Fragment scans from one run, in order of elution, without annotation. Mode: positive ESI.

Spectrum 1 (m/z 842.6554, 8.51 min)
#m/z|rel_int
116.970|6
184.072|14
185.081|2
195.036|73
630.625|1
644.596|14
646.589|6
648.626|1
670.606|2
779.613|2
840.010|3
842.659|100

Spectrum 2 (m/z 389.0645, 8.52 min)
#m/z|rel_int
116.969|32
134.979|6
152.990|2
195.037|100
371.055|17
389.066|6

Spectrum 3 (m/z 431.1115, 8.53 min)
#m/z|rel_int
116.968|24
134.978|5
152.987|2
195.036|73
237.083|100
431.113|9

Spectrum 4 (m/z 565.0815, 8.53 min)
#m/z|rel_int
116.968|3
195.036|27
268.950|4
295.005|2
310.996|7
329.007|13
353.044|2
371.054|100
565.081|11

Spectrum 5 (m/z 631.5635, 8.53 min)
#m/z|rel_int
95.089|3
149.134|2
195.037|5
250.252|3
250.276|1
251.251|3
253.274|2
262.252|40
263.255|22
264.267|27
265.272|27
280.261|8
281.273|9
282.278|7
283.279|2
283.292|4
369.388|2
601.604|7
613.605|24
613.628|3
629.606|2
631.569|100

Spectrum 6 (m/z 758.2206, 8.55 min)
#m/z|rel_int
73.051|1
147.066|2
207.032|2
221.083|3
267.000|1
281.050|17
295.102|1
299.064|1
324.989|1
326.967|1
341.018|8
355.068|6
369.126|1
415.036|6
429.087|10
460.953|1
503.106|15
755.850|1
758.221|100

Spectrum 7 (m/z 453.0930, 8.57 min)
#m/z|rel_int
217.020|36
259.065|100
453.089|12

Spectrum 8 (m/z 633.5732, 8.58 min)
#m/z|rel_int
263.256|8
264.257|3
265.277|3
266.284|44
267.289|30
269.303|2
284.295|10
285.294|5
367.371|2
588.599|2
614.627|3
615.625|100
633.581|38

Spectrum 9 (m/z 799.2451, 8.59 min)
#m/z|rel_int
217.017|66
393.033|3
411.047|100
587.053|19
605.074|34
781.080|8
799.235|3

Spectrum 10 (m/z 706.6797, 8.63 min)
#m/z|rel_int
59.065|18
59.075|10
184.076|15
333.283|4
339.293|3
385.349|15
407.313|10
547.480|3
629.544|2
630.606|6
690.621|10
706.672|100

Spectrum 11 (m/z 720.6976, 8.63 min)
#m/z|rel_int
59.063|9
59.079|2
184.069|1
579.538|22
590.461|3
702.555|1
720.700|100

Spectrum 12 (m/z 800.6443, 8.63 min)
#m/z|rel_int
184.073|25
185.080|2
195.037|12
606.099|1
659.637|4
740.576|16
800.655|100

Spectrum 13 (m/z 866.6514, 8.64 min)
#m/z|rel_int
184.072|7
217.018|9
579.534|4
672.628|100
672.674|3
682.651|4
683.630|3
683.651|14
781.551|7
806.643|2
807.638|31

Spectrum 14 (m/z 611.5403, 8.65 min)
#m/z|rel_int
183.125|2
307.298|10
417.214|2
611.538|100

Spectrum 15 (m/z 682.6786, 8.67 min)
#m/z|rel_int
59.064|19
184.071|4
264.270|12
265.273|2
282.012|3
369.377|4
383.327|12
619.624|24
622.303|3
664.673|13
682.684|100

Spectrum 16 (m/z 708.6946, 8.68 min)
#m/z|rel_int
59.063|10
59.072|2
387.365|1
593.508|5
650.652|4
691.495|3
708.692|100

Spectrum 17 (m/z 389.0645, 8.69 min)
#m/z|rel_int
116.969|34
134.979|5
152.990|2
195.036|100
371.055|16
389.067|4

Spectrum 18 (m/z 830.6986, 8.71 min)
#m/z|rel_int
116.968|2
184.074|14
195.036|39
618.618|2
828.062|2
830.696|100

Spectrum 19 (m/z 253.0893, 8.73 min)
#m/z|rel_int
59.064|43
88.938|3
114.953|3
116.969|82
134.979|6
152.989|4
195.037|100
253.090|8

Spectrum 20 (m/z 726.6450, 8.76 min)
#m/z|rel_int
154.068|2
282.279|2
310.313|9
357.199|4
358.206|5
369.344|1
369.360|6
532.283|3
543.493|5
579.530|3
667.478|9
685.443|9
703.550|10
726.635|100

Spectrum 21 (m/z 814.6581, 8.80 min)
#m/z|rel_int
116.969|7
184.073|100
185.078|11
195.035|91
337.279|6
338.279|9
339.281|5
477.388|4
621.042|7
629.544|5
673.651|20
745.508|7
754.622|5
763.522|7
779.558|3
796.538|5
796.682|5
797.043|6
812.078|5

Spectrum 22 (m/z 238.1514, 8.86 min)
#m/z|rel_int
84.084|3
88.935|9
112.056|4
114.952|6
115.956|5
116.969|90
117.973|59
134.980|10
135.985|11
137.037|6
152.124|3
153.996|6
179.080|3
195.035|23
195.053|6
196.039|100
196.112|8
196.146|9

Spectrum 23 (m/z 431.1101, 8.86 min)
#m/z|rel_int
116.968|19
134.979|3
195.036|62
237.083|100
431.109|7

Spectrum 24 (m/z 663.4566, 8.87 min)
#m/z|rel_int
264.274|10
439.189|2
439.205|14
495.267|38
551.330|28
607.387|28
607.417|14
645.620|7
645.648|5
663.451|100

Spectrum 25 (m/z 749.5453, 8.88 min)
#m/z|rel_int
264.270|3
285.192|4
432.350|34
432.382|11
433.358|48
450.357|7
451.374|5
493.403|15
632.630|11
641.581|8
671.593|5
689.578|4
731.623|3
732.566|3
749.543|100

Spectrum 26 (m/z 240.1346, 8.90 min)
#m/z|rel_int
84.045|2
84.085|2
85.042|41
127.088|58
139.047|4
141.100|3
156.081|4
158.013|2
164.076|8
195.037|8
198.095|8
198.125|4
240.136|100

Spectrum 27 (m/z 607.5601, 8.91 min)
#m/z|rel_int
195.035|4
413.257|4
607.567|100

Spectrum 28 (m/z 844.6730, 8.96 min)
#m/z|rel_int
116.968|5
184.074|7
195.036|80
632.629|6
784.573|3
786.597|10
844.670|100

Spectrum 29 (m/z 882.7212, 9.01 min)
#m/z|rel_int
184.074|10
217.016|1
687.648|4
688.648|12
879.969|1
882.726|100

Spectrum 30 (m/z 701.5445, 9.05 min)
#m/z|rel_int
179.002|1
184.071|4
195.034|1
263.236|1
333.198|5
421.249|1
421.297|1
431.284|1
581.546|5
601.511|1
603.527|7
603.587|2
641.360|1
699.321|1
699.349|1
701.551|100

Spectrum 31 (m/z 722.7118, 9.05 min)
#m/z|rel_int
59.064|16
184.076|1
278.286|1
369.346|1
397.281|1
425.358|2
449.357|1
451.229|1
452.223|1
547.460|1
589.517|1
607.549|1
646.648|4
704.679|1
720.451|1
722.711|100

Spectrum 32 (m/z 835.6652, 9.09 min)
#m/z|rel_int
184.072|14
185.075|4
317.209|1
522.454|1
524.412|1
535.437|3
536.433|3
550.495|3
562.456|1
652.600|12
715.449|2
715.477|1
735.490|1
759.577|1
775.465|2
775.557|1
776.514|3
776.595|20
776.650|1
801.583|1
801.639|2
818.693|3
832.956|1
832.991|1
835.665|100

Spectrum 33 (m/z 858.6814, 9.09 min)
#m/z|rel_int
116.969|7
184.073|33
195.036|100
664.655|2
763.513|3
775.550|3
856.021|4

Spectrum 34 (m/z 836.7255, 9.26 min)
#m/z|rel_int
184.073|6
337.273|1
339.287|2
491.408|3
515.406|6
517.421|2
519.431|2
523.472|1
537.452|29
539.409|3
541.423|2
543.448|1
549.488|26
551.502|4
563.467|26
565.481|9
569.453|1
577.525|7
591.495|11
597.488|8
599.498|4
619.545|1
621.485|1
623.501|2
623.515|2
625.522|4
642.676|3
653.596|5
653.626|1
776.642|6
777.595|10
819.651|5
819.703|7
834.003|1
834.025|2
836.725|100

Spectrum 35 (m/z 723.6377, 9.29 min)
#m/z|rel_int
59.065|13
340.293|1
495.267|1
551.319|2
591.378|1
607.392|1
663.450|5
687.558|2
688.631|2
723.637|100

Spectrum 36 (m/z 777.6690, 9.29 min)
#m/z|rel_int
59.065|44
184.067|13
184.078|12
461.387|71
660.666|29
717.456|73
717.485|23
729.634|31
759.552|13
759.576|8
759.616|100
759.634|21
759.694|32

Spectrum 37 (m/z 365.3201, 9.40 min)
#m/z|rel_int
116.970|4
142.086|4
155.102|7
157.107|16
159.119|13
195.039|10
197.132|5
239.004|11
365.322|100

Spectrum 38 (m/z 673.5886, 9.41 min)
#m/z|rel_int
95.089|5
119.083|4
135.120|6
161.134|6
187.153|2
229.197|5
269.221|5
304.257|3
305.251|15
367.327|22
369.352|86
656.635|17
673.594|100

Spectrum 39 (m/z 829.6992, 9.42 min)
#m/z|rel_int
59.067|4
184.073|16
185.075|3
264.266|5
502.497|1
524.538|1
604.540|2
646.492|1
769.585|5
812.636|7
826.922|2
829.694|100

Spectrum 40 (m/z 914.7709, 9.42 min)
#m/z|rel_int
184.070|3
265.248|1
277.221|2
285.223|2
313.275|1
353.292|2
565.487|2
569.459|2
575.495|4
577.522|13
589.479|2
591.500|4
593.447|2
593.515|2
595.466|7
595.508|2
597.494|3
599.504|3
601.512|13
603.533|4
613.482|2
615.494|19
617.456|2
617.511|12
619.476|3
621.494|7
623.504|6
627.534|4
641.521|4
829.604|1
832.572|2
879.738|22
897.703|1
897.755|17
897.803|1
914.767|100

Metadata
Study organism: Homo sapiens/Rattus norvegicus
Sample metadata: method: QTOF positive mode
Dataset: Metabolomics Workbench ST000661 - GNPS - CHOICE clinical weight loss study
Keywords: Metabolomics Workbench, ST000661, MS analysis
